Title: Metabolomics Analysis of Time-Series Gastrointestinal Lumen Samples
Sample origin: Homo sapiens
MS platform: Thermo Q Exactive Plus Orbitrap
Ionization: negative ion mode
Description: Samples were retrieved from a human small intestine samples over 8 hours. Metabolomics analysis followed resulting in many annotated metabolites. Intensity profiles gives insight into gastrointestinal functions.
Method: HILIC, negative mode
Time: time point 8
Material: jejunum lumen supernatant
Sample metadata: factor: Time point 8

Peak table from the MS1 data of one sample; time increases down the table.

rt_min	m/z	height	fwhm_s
7.65	133.049	4.1e5	5
7.65	87.007	3.8e5	3
7.65	335.063	1.4e5	2
7.65	125.023	9.9e4	12
7.65	142.049	9.8e4	2
7.65	226.064	9.1e4	12
7.66	123.900	8.9e4	17
7.67	75.007	5.0e5	2
7.67	221.092	1.1e5	2
7.67	149.044	2.8e5	12
7.67	85.028	2.5e5	9
7.68	100.932	4.7e5	9
7.69	115.919	1.3e5	3
7.70	265.119	2.6e5	2
7.70	367.104	2.4e5	9
7.70	221.065	1.6e5	9
7.70	116.927	1.5e5	5
7.70	133.049	4.7e5	6
7.70	87.007	3.6e5	3
7.70	291.041	3.2e5	2
7.70	413.129	2.5e5	13
7.70	449.122	1.7e5	2
7.70	337.047	1.6e5	2
7.70	359.028	1.5e5	3
7.70	264.072	1.4e5	15
7.70	313.113	1.0e5	14
7.71	144.922	1.2e5	25
7.72	222.097	1.5e5	3
7.72	116.024	1.2e5	52
7.73	101.023	6.9e5	5
7.73	175.023	2.3e5	6
7.73	115.919	1.4e5	2
7.73	272.161	1.4e5	3
7.73	221.092	1.2e5	3
7.73	95.012	1.1e5	12
7.74	100.932	4.0e5	8
7.74	87.007	3.2e5	2
7.74	82.953	1.8e5	5
7.74	336.156	1.1e5	3
7.75	119.033	5.4e5	4
7.76	381.187	3.8e5	2
7.76	411.197	1.5e5	2
7.77	201.123	6.3e5	2
7.77	231.134	4.0e5	2
7.77	156.051	1.7e5	6
7.77	85.028	1.5e5	2
7.77	115.919	1.5e5	2
7.77	142.995	1.3e5	4
7.77	96.019	1.1e5	5
7.77	360.129	9.7e4	1
7.80	101.023	2.2e5	2
7.80	113.005	1.2e5	2
7.81	113.987	5.5e5	1
7.81	112.979	1.6e5	1
7.81	115.919	1.6e5	10
7.83	112.979	3.2e5	1
7.83	112.961	2.6e5	2
7.84	114.988	5.4e5	2
7.84	132.922	1.0e5	5
7.86	119.033	4.3e5	2
7.86	248.053	2.1e5	8
7.86	84.989	1.5e5	6
7.86	255.096	1.2e5	5
7.87	520.909	6.8e5	10
7.87	588.896	4.5e5	11
7.87	187.107	4.0e5	8
7.87	128.034	3.1e5	9
7.87	71.012	3.6e5	3
7.87	124.120	2.8e5	3
7.87	244.129	2.6e5	5
7.87	656.884	2.4e5	11
7.87	724.871	1.8e5	11
7.87	792.859	1.1e5	7
7.87	323.097	8.9e4	7
7.88	133.065	9.4e4	8
7.89	112.980	2.7e5	3
7.89	112.963	3.4e5	4
7.89	124.120	2.8e5	2
7.89	326.087	2.3e5	5
7.89	375.068	1.2e5	6
7.90	119.033	5.9e5	3
7.90	299.097	5.4e5	6
7.90	71.012	5.2e5	2
7.90	100.932	3.6e5	1
7.90	87.007	2.0e5	9
7.90	253.092	1.8e5	6
7.90	217.118	3.9e5	5
7.91	113.023	7.1e5	4
7.91	161.044	6.3e5	10
7.91	101.023	4.9e5	5
7.91	143.033	4.1e5	6
7.91	173.044	1.4e5	6
7.91	149.044	1.3e5	4
7.93	116.070	2.3e5	7
7.93	227.076	2.2e5	8
7.93	133.049	2.0e5	6
7.93	180.065	1.5e5	5
7.94	124.120	3.0e5	2
7.94	149.044	1.2e5	4
7.94	113.007	1.1e5	1
7.94	101.023	4.3e5	2
7.95	124.120	3.3e5	4
7.95	345.177	1.3e5	2
7.96	257.077	2.8e5	4
7.96	116.070	2.4e5	3
7.96	423.235	1.2e5	5
7.97	100.932	3.7e5	4
7.97	115.919	1.7e5	2
7.97	330.166	9.3e4	5
7.98	259.129	6.5e5	3
7.98	260.023	2.2e5	3
7.98	101.023	2.5e5	4
7.98	205.064	2.4e5	3
7.98	293.087	1.1e5	5
7.99	239.076	5.0e5	3
7.99	295.066	4.6e5	2
7.99	100.932	4.4e5	2
7.99	332.182	3.9e5	2
7.99	115.919	2.1e5	7
7.99	87.007	1.9e5	8
7.99	455.139	1.5e5	2
7.99	144.922	1.3e5	34
7.99	201.037	9.5e4	3
8.00	215.032	4.4e5	3
8.00	75.007	3.4e5	6
8.00	85.028	2.8e5	3
8.00	293.113	2.7e5	3
8.00	251.103	2.5e5	2
8.00	439.108	2.4e5	3
8.00	209.065	1.2e5	7
8.01	249.091	1.4e5	2
8.02	337.077	4.6e5	2
8.02	285.106	1.9e5	3
8.02	245.042	1.8e5	3
8.02	187.108	1.0e5	3
8.03	100.932	4.2e5	2
8.03	318.166	4.1e5	3
8.03	116.927	2.4e5	4
8.03	233.076	2.1e5	3
8.03	302.171	9.3e4	2
8.04	245.113	5.7e5	2
8.04	173.044	4.6e5	2
8.04	288.156	2.8e5	2
8.04	550.251	9.1e4	2
8.04	401.203	8.9e4	2
8.04	215.066	7.0e5	2
8.05	185.092	4.9e5	2
8.05	316.150	2.1e5	2
8.05	427.218	1.0e5	3
8.06	292.130	1.7e5	3
8.06	241.080	1.3e5	4
8.06	242.077	1.0e5	2
8.06	61.987	1.1e5	5
8.07	89.023	5.4e5	7
8.07	347.135	1.8e5	2
8.07	129.018	1.4e5	8
8.08	262.978	1.2e5	2
8.09	111.007	4.3e5	2
8.09	243.050	2.1e5	2
8.09	154.997	1.3e5	3
8.09	342.166	9.5e4	3
8.09	194.990	9.2e4	2
8.10	275.070	1.4e5	3
8.10	281.113	2.0e5	3
8.10	446.224	9.3e4	2
8.11	171.040	4.6e5	3
8.11	258.145	3.5e5	3
8.12	259.129	4.1e5	2
8.12	87.007	1.4e5	3
8.13	75.007	2.2e5	4
8.13	295.066	4.7e5	5
8.13	579.190	3.5e5	2
8.13	301.151	1.7e5	3
8.14	251.076	9.1e4	3
8.14	132.866	2.2e5	13
8.16	403.219	6.6e5	2
8.16	89.023	4.9e5	2
8.16	263.106	1.7e5	5
8.16	285.106	1.3e5	3
8.16	237.087	2.1e5	3
8.17	144.029	2.4e5	3
8.18	278.114	2.6e5	3
8.18	288.035	1.3e5	3
8.19	89.023	4.4e5	2
8.19	227.103	4.4e5	4
8.19	174.076	4.0e5	3
8.19	463.266	2.3e5	4
8.19	130.086	1.0e5	6
8.19	350.135	1.0e5	3
8.20	91.058	4.6e5	4
8.20	116.927	3.8e5	11
8.20	283.113	1.5e5	2
8.20	201.067	1.1e5	3
8.20	286.132	8.9e4	2
8.20	276.101	5.5e5	3
8.20	235.075	4.0e5	3
8.20	198.048	3.9e5	3
8.20	177.039	1.3e5	4
8.21	316.150	4.2e5	3
8.21	75.007	2.6e5	6
